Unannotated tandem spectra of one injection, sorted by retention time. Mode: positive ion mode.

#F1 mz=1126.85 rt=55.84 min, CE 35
516.3588|4
888.2661|8
888.9910|3
943.9772|6
944.6462|4
947.5483|4
968.7936|5
997.4302|49
998.1688|4
1002.6235|7
1014.7578|5
1021.7273|62
1036.1339|15
1042.8870|51
1045.2759|6
1049.8625|100
1050.7693|5
1073.5942|13
1078.0554|93
1095.1614|17
1095.8602|15
1100.0256|49

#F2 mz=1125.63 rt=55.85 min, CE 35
507.5454|4
516.3477|11
888.0863|4
943.5049|6
968.3984|14
992.4126|11
996.9553|50
1002.9700|13
1021.2279|75
1022.1985|8
1035.7942|11
1037.9712|8
1042.5183|74
1045.1316|8
1049.4468|100
1073.4609|18
1077.7207|82
1086.4709|7
1088.6218|8
1092.1600|6
1095.1417|67
1099.5481|31

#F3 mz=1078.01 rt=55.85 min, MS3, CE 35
604.4551|4
947.6074|6
968.8724|16
972.7291|8
1021.3226|12
1023.1104|3
1042.3835|30
1043.3354|6
1045.2544|25
1049.4451|100
1050.1372|11
1051.8201|2

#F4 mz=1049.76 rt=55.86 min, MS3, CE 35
363.0833|2
660.8712|2
968.4919|11
996.9530|8
997.7646|6
1014.3894|6
1015.0713|4
1021.4181|100
1022.2395|6

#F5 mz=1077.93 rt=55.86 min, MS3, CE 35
624.4388|11
932.7910|4
997.2117|16
1021.3730|14
1042.5911|27
1049.5394|100
1050.5312|10

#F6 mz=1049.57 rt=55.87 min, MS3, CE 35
717.3972|13
852.5706|3
964.5590|13
968.5509|55
975.7330|10
992.3948|32
996.7910|79
997.4089|47
1000.3127|23
1021.1960|100
1022.2700|15
1024.6461|10
1038.3759|43

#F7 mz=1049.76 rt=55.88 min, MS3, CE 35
794.1154|6
947.6814|4
996.8457|16
1021.3560|100
1022.5946|7

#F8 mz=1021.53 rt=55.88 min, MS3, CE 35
452.0095|18
493.1999|7
614.6594|6
697.3912|18
718.6885|9
752.6124|8
767.1646|20
870.3340|9
890.8187|10
894.4956|5
896.1658|6
901.6021|6
936.8953|75
944.5457|10
948.6808|5
968.5297|49
970.6823|32
975.5510|7
985.6133|15
992.7788|100
1007.9629|6
1010.7422|37

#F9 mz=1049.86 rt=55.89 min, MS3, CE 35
457.4021|4
604.1194|7
821.5972|7
902.0911|9
944.0370|10
997.4191|26
1021.6074|100
1022.2678|3
1023.2559|6
1023.9373|4
1025.7548|10

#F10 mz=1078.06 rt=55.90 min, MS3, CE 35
914.5396|10
920.1747|5
1003.3911|5
1021.3469|87
1024.9413|3
1042.7212|17
1049.5497|100
1050.3762|7

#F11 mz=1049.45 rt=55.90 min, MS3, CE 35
298.2759|21
386.3809|6
419.1137|10
550.0891|8
566.9094|3
946.9059|5
987.7412|19
996.8474|100
1021.2684|65
1022.2032|8

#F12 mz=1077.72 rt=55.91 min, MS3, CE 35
381.5385|6
887.8016|27
947.3768|8
1001.6843|14
1049.3821|100

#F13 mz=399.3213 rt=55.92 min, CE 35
363.3877|8
381.2987|100

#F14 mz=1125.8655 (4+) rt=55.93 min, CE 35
997.2815|38
1021.5615|51
1035.9424|7
1042.8665|33
1049.8062|76
1073.5802|10
1078.1472|65
1095.0134|9
1095.6652|16
1099.7493|23
1258.2252|6
1290.9346|24
1291.5527|35
1328.7117|16
1329.5204|100
1393.7328|7
1398.9890|32
1399.7631|52
1436.8319|19
1437.6166|5
1955.8976|8
1984.9646|5

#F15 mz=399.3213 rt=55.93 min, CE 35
364.2831|8
382.3303|100

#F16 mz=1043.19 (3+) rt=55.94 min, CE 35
998.8822|16
1005.0618|9
1138.0453|7
1243.9279|12
1826.6307|7
1876.0056|13
1878.7406|7
1914.2098|38
1945.5944|41
1954.2980|24
1956.2516|18
1959.3240|13
1978.8441|85
1979.9192|11
1983.9679|7
1985.8383|21
1986.8190|9
1991.9387|23
1993.1578|100
1995.4260|24
1997.9911|17
1999.2570|45

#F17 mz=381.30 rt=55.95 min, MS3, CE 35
334.3062|2
363.3089|100

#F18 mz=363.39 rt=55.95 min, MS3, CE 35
112.6570|4
121.1312|4
163.0802|3
167.9672|7
175.0677|4
181.9962|3
184.2396|2
198.1618|4
212.1091|3
231.1806|6
250.0952|3
252.3041|3
257.9740|5
259.2675|17
277.1450|2
278.2403|2
306.2325|2
316.2996|71
327.6132|2
334.3187|100
345.4426|7

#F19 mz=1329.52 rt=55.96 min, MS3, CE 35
417.3240|17
702.0999|12
766.6702|33
947.7196|18
956.7662|23
1074.0323|15
1116.6035|35
1122.6296|12
1154.7845|22
1179.5508|17
1189.7726|13
1214.3658|21
1215.6251|42
1225.2621|30
1248.8535|18
1258.1099|100
1268.7660|42
1269.6459|18
1274.2938|16
1291.3655|55
1296.0544|21
1296.7944|57

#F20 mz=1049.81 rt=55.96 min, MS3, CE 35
277.7886|8
306.9573|10
604.2959|8
969.0096|29
984.6721|5
997.1731|32
1010.5461|7
1021.0972|100
1021.8298|26
1022.7682|10

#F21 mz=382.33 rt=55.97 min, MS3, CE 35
335.3717|2
364.2983|100

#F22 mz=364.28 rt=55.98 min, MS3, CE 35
123.0596|3
160.9428|3
166.3307|7
169.1410|3
190.1623|8
198.3957|5
250.2537|13
258.4903|14
260.1998|4
272.0629|6
316.5498|17
317.4511|53
335.4187|100
346.6924|4

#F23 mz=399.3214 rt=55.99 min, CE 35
363.3376|9
381.3197|100

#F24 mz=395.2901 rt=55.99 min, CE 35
348.3013|4
359.2672|18
377.2926|100

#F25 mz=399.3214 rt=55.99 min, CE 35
364.2444|9
382.3076|100

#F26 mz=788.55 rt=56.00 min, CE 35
441.5104|6
556.5181|3
603.5356|100
638.1309|3
656.8438|3
740.2778|7
770.3966|9

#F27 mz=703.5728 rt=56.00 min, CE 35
475.3048|28
610.5244|28
646.8477|100
655.5719|24
685.0411|93
685.6788|39

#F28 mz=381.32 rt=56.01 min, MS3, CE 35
334.3691|3
363.2795|100

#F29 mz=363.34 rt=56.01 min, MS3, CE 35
123.2837|3
153.8326|2
182.6159|2
191.0615|2
218.4091|2
229.2670|2
231.1412|9
233.2890|3
236.3938|4
249.1127|7
260.5151|3
276.3674|3
316.3318|100
328.5177|5
334.3974|68
345.3232|8
346.4608|12

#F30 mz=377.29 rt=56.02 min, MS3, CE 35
245.3114|3
290.2459|3
330.3235|12
341.4414|2
348.2409|14
359.2645|100
360.3559|7

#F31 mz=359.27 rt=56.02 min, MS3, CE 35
233.2335|3
245.1666|22
247.2964|3
257.2116|3
272.3027|9
274.0868|21
290.2679|8
312.4064|6
330.3273|100
331.2500|6
341.3826|8
342.2327|8

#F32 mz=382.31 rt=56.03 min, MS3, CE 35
317.3216|2
364.2706|100

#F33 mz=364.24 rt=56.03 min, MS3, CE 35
170.3154|11
185.0147|7
204.4217|8
232.1022|8
234.0624|4
247.0990|5
252.8067|7
317.3223|93
319.7392|3
334.2327|5
335.4139|100

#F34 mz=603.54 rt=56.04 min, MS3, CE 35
177.3662|26
193.2102|45
227.2951|37
247.3416|82
248.7938|29
265.2802|54
291.4375|100
301.5876|26
319.1676|33
323.3909|45
592.4596|33

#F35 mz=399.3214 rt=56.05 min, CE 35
363.2825|9
381.3404|100

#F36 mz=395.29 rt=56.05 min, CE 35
330.3358|2
348.3057|7
359.2864|23
377.2976|100
378.3844|5

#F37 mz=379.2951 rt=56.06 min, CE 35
245.1357|3
255.2668|4
273.1689|3
290.1239|6
326.3446|2
343.3504|6
344.3686|31
361.3181|100
362.3055|65

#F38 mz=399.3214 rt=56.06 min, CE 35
364.3568|13
382.3148|100

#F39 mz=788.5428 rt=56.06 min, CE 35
603.6400|100
661.8046|23
770.6439|6

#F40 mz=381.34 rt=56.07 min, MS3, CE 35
334.3645|3
363.2621|100

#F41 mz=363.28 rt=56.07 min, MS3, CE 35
142.1696|12
163.4529|5
166.1861|4
181.9215|5
225.3452|8
231.2987|14
258.2943|8
259.2232|11
261.2718|2
264.0538|12
276.0989|7
316.3011|91
334.3723|100
345.3868|18
346.0499|3

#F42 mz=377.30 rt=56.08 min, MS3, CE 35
245.2574|2
290.2287|4
312.2515|5
330.3167|18
341.3747|2
348.2794|31
349.3556|3
359.2600|100
360.3713|9

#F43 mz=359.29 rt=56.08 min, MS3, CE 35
206.0521|4
216.1357|2
227.0641|3
229.2354|4
242.4710|2
245.2412|30
247.2508|3
255.2549|3
257.3060|2
272.3271|7
273.2133|8
274.2538|18
286.4352|2
290.3292|4
312.4136|6
313.2167|6
330.2298|100
331.3206|12
341.3003|7
342.2129|9

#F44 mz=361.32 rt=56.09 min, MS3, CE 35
153.0858|2
227.2186|4
245.2594|3
254.9851|4
273.2936|13
274.2665|2
290.2929|35
302.3200|3
326.4155|2
333.4457|3
343.3367|21
344.4067|100

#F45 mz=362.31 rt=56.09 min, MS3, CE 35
151.9904|5
161.0469|3
217.1800|3
218.0847|2
227.2427|3
245.0920|13
263.2077|10
274.3423|4
292.2834|5
302.3345|25
316.1977|3
334.3399|5
344.3210|100

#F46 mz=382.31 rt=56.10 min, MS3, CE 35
335.2816|3
364.2811|100

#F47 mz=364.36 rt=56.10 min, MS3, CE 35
147.1471|9
169.1210|7
173.1844|4
206.0775|19
230.4793|8
231.4238|10
232.2386|6
246.2249|6
250.1789|10
251.5835|18
260.4460|12
261.2158|19
264.1838|11
277.3956|7
278.9986|8
280.4827|6
317.4926|75
319.0443|11
334.0934|6
335.3633|100
346.5415|16
347.3000|22

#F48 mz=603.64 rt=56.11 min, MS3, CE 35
171.2070|26
173.9295|100
242.4139|18
261.3440|26
263.0352|19
319.1703|34
341.0895|14
529.5505|53

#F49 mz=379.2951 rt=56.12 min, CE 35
245.1884|3
255.3127|3
273.3063|3
290.2227|6
326.2854|3
343.3740|5
344.2867|27
361.3467|100
362.2922|61

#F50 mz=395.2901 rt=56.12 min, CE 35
348.2539|10
359.2991|26
360.2473|3
377.3240|100
378.3790|5

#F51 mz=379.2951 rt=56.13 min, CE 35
245.1161|3
246.1734|2
290.2301|4
291.2032|3
344.2227|24
345.3606|16
361.3269|70
362.3307|100
363.3305|36

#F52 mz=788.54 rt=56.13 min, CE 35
603.5472|100
605.8984|4
740.4056|4
752.1871|5
770.0064|2
770.6241|2

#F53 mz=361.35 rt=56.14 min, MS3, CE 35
245.1285|4
247.1592|3
255.3496|3
272.2925|3
273.2332|6
274.3034|2
290.2117|32
302.2396|4
343.3177|26
344.3086|100

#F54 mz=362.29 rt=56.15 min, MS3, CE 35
152.0450|6
218.0770|6
227.0332|3
245.1984|21
263.1180|8
274.2648|7
290.2586|2
292.2974|7
302.3190|15
344.3480|100

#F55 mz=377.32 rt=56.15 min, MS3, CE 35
221.1279|3
245.2122|2
290.2063|5
312.1146|5
330.2267|16
342.3833|3
348.2240|37
349.3645|4
359.3337|100
360.4160|6

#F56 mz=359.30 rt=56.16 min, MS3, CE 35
152.2496|2
221.2410|3
245.1899|44
247.2930|7
255.2033|3
260.2489|2
272.1453|8
273.1926|2
274.3070|13
290.2655|5
312.6305|7
324.3607|3
330.3393|100
331.3099|9
341.4078|16
342.2560|18

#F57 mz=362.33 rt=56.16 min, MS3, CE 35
151.8142|2
203.2502|2
204.3631|3
218.2268|3
228.1887|7
245.4777|4
246.3882|8
248.1668|6
256.2607|3
263.2612|6
273.1896|2
274.4135|12
275.3705|2
290.4453|6
291.3024|30
292.3977|6
293.4536|2
302.3545|3
344.3159|62
345.4159|100

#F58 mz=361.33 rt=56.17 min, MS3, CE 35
227.1122|2
245.1375|6
247.1555|2
255.2091|2
262.2140|2
273.1887|11
274.3383|4
290.2936|30
292.2969|2
302.3412|4
343.3237|27
344.3175|100
345.4724|4

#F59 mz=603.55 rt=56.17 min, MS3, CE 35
194.5001|100
339.5913|31
341.3853|52

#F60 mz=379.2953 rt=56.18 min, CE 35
255.1714|3
273.2939|2
290.2543|6
326.3172|2
361.3265|100
362.3338|56

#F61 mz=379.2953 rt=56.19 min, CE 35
245.2622|3
246.2757|3
255.0647|3
290.1478|3
291.1631|3
327.3377|2
343.6608|5
344.3647|14
345.3029|15
361.3295|48
362.3409|100
363.4061|35

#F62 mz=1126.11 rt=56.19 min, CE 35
516.4209|8
626.0035|6
766.2423|7
775.8870|8
888.1409|18
970.3682|8
997.2639|15
1003.1691|25
1017.3352|26
1021.5057|74
1028.6357|5
1035.4752|15
1042.3749|25
1045.4578|10
1049.2054|16
1049.8730|100
1059.9280|29
1071.6929|6
1073.6122|12
1077.9236|65
1078.5511|7
1099.8005|18

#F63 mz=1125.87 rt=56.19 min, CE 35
864.6810|8
888.2711|9
968.5056|8
990.3995|7
997.0807|40
1003.1437|7
1016.9302|6
1018.2751|8
1021.2900|27
1022.6852|8
1030.8969|7
1036.0614|20
1042.7078|34
1045.1288|8
1049.6620|100
1054.2745|9
1073.6403|22
1078.0288|85
1090.6210|8
1095.0447|41
1099.5111|39
1112.7297|9

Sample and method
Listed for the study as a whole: food metagenome, blank sample
Instrument: LTQ-FT (Thermo Fisher Scientific)
This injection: food: Bread; organism: food metagenome
Project: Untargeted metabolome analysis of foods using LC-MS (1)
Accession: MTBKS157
